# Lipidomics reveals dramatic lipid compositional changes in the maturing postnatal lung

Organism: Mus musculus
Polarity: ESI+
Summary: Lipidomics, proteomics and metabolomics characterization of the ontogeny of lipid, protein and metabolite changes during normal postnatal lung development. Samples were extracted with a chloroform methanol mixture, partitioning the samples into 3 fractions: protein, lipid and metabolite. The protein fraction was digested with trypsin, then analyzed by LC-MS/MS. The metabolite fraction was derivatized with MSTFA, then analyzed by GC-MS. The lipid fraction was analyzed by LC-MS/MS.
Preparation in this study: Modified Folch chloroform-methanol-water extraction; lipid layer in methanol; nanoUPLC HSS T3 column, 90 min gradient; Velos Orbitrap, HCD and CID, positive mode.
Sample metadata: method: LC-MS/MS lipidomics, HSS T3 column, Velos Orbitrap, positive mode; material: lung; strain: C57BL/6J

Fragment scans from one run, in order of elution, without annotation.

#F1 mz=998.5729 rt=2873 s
m/z I(rel)
980.6216 1000
804.6329 643
738.5161 279
828.6439 255
344.2560 200
776.6079 195
940.0365 180
585.7468 176
698.5312 152
713.6302 138
826.4685 136
606.3804 132
376.3410 124
756.5527 123
636.2301 120
829.7836 99
613.5885 89
702.6721 87
480.2213 85
813.9501 81
936.6932 80
614.5822 79
942.8746 77
962.9524 74
481.8819 70
798.5391 68
716.2931 68
945.9758 68

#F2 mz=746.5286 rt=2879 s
m/z I(rel)
184.0196 1000
729.5359 710
185.0058 169
688.6107 77
576.6185 68
575.5392 35
606.5523 35
730.5293 25

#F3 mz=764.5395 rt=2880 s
m/z I(rel)
184.0723 1000
592.5264 156
104.1066 23

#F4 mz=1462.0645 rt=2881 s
m/z I(rel)
731.5551 1000
732.5294 640
730.5702 589
745.5566 147
744.5643 93
746.5396 85
1403.0549 60
914.6469 50
915.6901 34
913.6124 24
733.4438 23

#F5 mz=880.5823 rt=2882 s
m/z I(rel)
183.9789 1000
793.5708 615
862.6021 581
185.0636 243
695.7777 185
620.6404 151
822.5383 144
695.1167 138
577.6405 116
186.0322 106
794.4989 98
570.4089 98
596.2559 80
693.5166 74
556.5634 73
820.6438 68
651.5862 63
804.4734 62
711.5643 62
619.6541 60
836.5387 59
750.6639 51
768.4966 49
823.5771 45
863.6686 43
792.1433 43
638.3478 43
708.5847 43

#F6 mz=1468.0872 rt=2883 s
m/z I(rel)
738.5802 1000
730.4966 573
752.5832 189
744.5664 170
764.5345 126
913.5438 94
731.4597 75
1285.0079 58
737.5139 57
778.6293 49
736.6124 49
704.5689 48
756.5171 45
739.4395 40
714.6981 38
762.4596 38
947.5934 36
962.8016 29
921.7291 29
780.5779 23
1449.7097 21
757.7212 21

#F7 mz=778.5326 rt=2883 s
m/z I(rel)
184.0005 1000
760.4742 217
606.4926 179
593.4830 105
637.5902 39
719.5366 26
622.3970 25
673.4664 23

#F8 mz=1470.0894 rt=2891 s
m/z I(rel)
739.6708 1000
740.6563 917
738.4756 572
731.6203 453
766.6229 394
732.5448 364
730.7845 332
716.6790 299
754.6069 286
704.7037 263
964.7708 213
768.8466 171
733.3961 170
1411.0989 156
914.6431 116
752.7223 105
1241.3888 77
744.6304 71
778.6636 69
887.5875 63
855.3508 58
794.4436 55
765.6586 52
966.2760 52
728.6812 51
620.4634 47
915.7797 45
746.5977 39

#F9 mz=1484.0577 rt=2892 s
m/z I(rel)
754.5664 1000
730.5413 865
780.5691 183
768.5789 127
704.4861 99
744.5547 87
729.7822 50
913.7097 49
1424.9354 47
937.6146 31
755.6415 29

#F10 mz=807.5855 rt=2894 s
m/z I(rel)
183.9869 1000
184.9940 277
422.2090 203
423.1879 190
185.9980 169
789.5360 157
577.5021 117
231.0230 70
578.5071 60
666.3967 44
635.5723 25
748.4875 23
496.2896 22

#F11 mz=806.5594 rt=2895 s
m/z I(rel)
184.0406 1000
184.9553 241
422.2185 166
185.9466 73
788.5421 42

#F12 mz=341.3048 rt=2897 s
m/z I(rel)
285.2665 1000
267.2564 607
95.0847 425
97.0729 364
109.0927 287
111.1202 283
123.0629 227
249.2906 208
137.0863 192
265.2547 175
83.1051 166
323.3232 148
151.1017 130
125.0676 80
247.2975 73
149.1342 58
167.1768 41
153.1361 40
139.1196 39
215.2112 37
281.1749 35
113.1306 34
201.1891 34
177.2099 31
135.1421 31
179.1816 30
163.1496 29
103.1078 29

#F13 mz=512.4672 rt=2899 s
m/z I(rel)
453.3712 1000
454.3794 215
351.2944 72
494.3613 49
333.3089 37
495.4087 36

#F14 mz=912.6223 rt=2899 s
m/z I(rel)
283.0176 1000
184.0722 759
285.0214 492
284.0208 380
652.5236 147
341.3038 130
630.5427 84
286.0242 78
342.3069 62
95.0852 60
628.5320 55
651.5284 44
650.5157 43
203.0522 39
727.5583 33
483.2420 32
267.0064 32
206.2442 31
396.3250 30
119.0851 30
105.0705 30
670.5417 30
404.7511 29
227.7561 29
590.6342 27
91.0537 26
313.8461 26
463.4596 26

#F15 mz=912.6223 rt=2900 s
m/z I(rel)
727.5995 1000
652.5437 915
651.5234 512
653.6696 384
650.6584 339
854.5916 323
894.5326 305
283.0272 168
630.6223 134
341.2220 117
285.0229 103
730.4391 99
671.4518 94
718.6250 91
744.5052 86
649.6202 69
629.4250 64
284.1188 54
670.3289 52
895.6255 51
369.3662 51
734.5613 43
692.6868 42
627.2340 40
417.3584 39
852.7552 35
554.2065 34
771.6865 33

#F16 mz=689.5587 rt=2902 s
m/z I(rel)
184.0418 1000
548.4791 115
671.5416 113

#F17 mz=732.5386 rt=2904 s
m/z I(rel)
183.9947 1000
185.0004 283
186.0147 116

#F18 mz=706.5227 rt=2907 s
m/z I(rel)
184.0723 1000
185.0758 252
186.0765 120
124.9992 35

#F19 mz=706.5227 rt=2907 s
m/z I(rel)
184.0287 1000
184.9961 297
186.0154 104

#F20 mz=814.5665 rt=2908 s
m/z I(rel)
629.5496 1000
184.0345 226
628.6504 225
627.5800 125
630.5043 25

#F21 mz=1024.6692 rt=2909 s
m/z I(rel)
1006.6405 1000
520.5345 308
862.6250 114
844.5275 111
538.4327 103
682.6186 64
1007.4868 34
700.6581 30
559.3235 21

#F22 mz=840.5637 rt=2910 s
m/z I(rel)
655.5415 1000
653.6394 417
654.5862 339
699.6641 102
822.5774 87
627.5635 62
544.3530 53
652.5678 48
184.0354 39
570.3455 36
449.3344 32
392.2445 26
656.3256 22
671.5217 20
651.5970 20

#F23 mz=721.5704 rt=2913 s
m/z I(rel)
184.0723 1000
185.0759 254
186.0765 110
124.9993 29

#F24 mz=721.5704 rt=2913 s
m/z I(rel)
184.0025 1000
185.0164 325
703.5759 266
186.0073 127

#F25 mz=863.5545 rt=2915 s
m/z I(rel)
678.5588 1000
845.5416 123
677.6322 117
603.5676 46
679.3154 39
184.0698 20

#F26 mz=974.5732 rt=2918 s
m/z I(rel)
627.5580 1000
780.6685 678
938.7832 205
956.7997 184
713.7261 171
628.2114 166
697.3995 150
957.7285 120
833.8612 118
805.6913 106
887.3376 100
617.6110 97
613.1219 97
891.4502 94
910.9836 93
930.6711 92
714.6362 89
603.7578 87
692.5798 75
733.6777 74
349.2044 72
878.6696 70
695.4866 69
846.7356 69
378.9596 68
702.0559 67
620.3699 66
885.6980 65

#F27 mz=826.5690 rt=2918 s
m/z I(rel)
184.0611 1000
808.6156 270
641.6073 155
627.6136 57
767.5286 54
643.6418 41
498.3761 41
184.9634 30
540.4081 26
524.4893 24
739.5541 24
640.5490 20

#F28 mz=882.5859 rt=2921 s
m/z I(rel)
184.0084 1000
185.0108 216
864.5541 105
186.0719 68
697.5607 58
824.6792 28

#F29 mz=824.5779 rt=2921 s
m/z I(rel)
183.9855 1000
806.5735 980
639.5378 483
652.5527 139
496.3403 71
577.6707 39
497.3629 38
526.3457 33
498.3891 33
807.5159 29
726.5707 27

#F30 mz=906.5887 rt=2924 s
m/z I(rel)
888.4933 1000
889.5928 535
221.1067 350
863.6681 249
649.7360 248
628.3534 243
719.6703 241
355.2555 236
846.8285 223
429.1449 204
324.9484 188
360.1599 177
575.2651 176
694.4600 176
836.5510 175
287.1270 153
391.1138 151
631.5066 144
777.5028 140
815.7751 139
848.6940 135
780.5515 134
497.6052 125
752.4752 122
820.3704 122
677.8348 121
520.4051 119
650.5808 114
